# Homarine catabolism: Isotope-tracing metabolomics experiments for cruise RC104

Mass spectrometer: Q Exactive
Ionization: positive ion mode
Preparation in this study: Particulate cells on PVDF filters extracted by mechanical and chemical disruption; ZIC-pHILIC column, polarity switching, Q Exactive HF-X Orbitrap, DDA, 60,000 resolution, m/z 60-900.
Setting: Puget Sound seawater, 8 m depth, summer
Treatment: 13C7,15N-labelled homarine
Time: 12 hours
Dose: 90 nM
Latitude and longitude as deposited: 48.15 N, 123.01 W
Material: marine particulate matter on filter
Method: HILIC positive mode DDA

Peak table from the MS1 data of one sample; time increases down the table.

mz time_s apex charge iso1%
103.9559 21 8.3e3 - -
209.1649 29 7.1e3 - -
213.0943 30 6.6e3 - -
83.0559 35 1.4e4 - -
195.1225 35 8.4e3 - -
83.0659 59 1.4e4 - -
213.0945 62 8.3e3 - -
166.0862 68 6.6e3 - -
195.1228 77 8.6e3 - -
213.0940 78 6.8e3 - -
415.2111 80 3.1e4 1 34
442.3373 80 1.1e4 - -
335.0104 80 7.2e3 - -
464.2522 81 3.6e4 1 21
522.2941 81 1.7e4 - -
243.1827 83 1.8e4 2 42
462.2365 83 1.1e4 - -
367.2687 83 1.1e4 - -
473.2645 83 1.0e4 - -
568.2961 83 7.4e3 - -
406.2103 84 3.6e4 - -
384.2952 84 3.4e4 1 28
354.2847 84 2.6e4 - -
336.2530 84 9.0e3 - -
479.2994 86 1.8e4 - -
456.2234 86 1.6e4 - -
434.2416 86 1.6e4 - -
269.2108 86 1.2e4 - -
331.2087 86 1.2e4 - -
404.1947 86 9.8e3 - -
124.0438 86 6.7e3 - -
324.2166 87 2.6e4 - -
586.3066 87 2.2e4 - -
177.0545 87 1.8e4 - -
324.2377 87 1.8e4 - -
594.3115 87 9.6e3 - -
380.2791 89 2.8e4 1 27
421.2574 89 2.3e4 - -
317.2107 89 1.1e4 - -
311.1849 89 1.1e4 - -
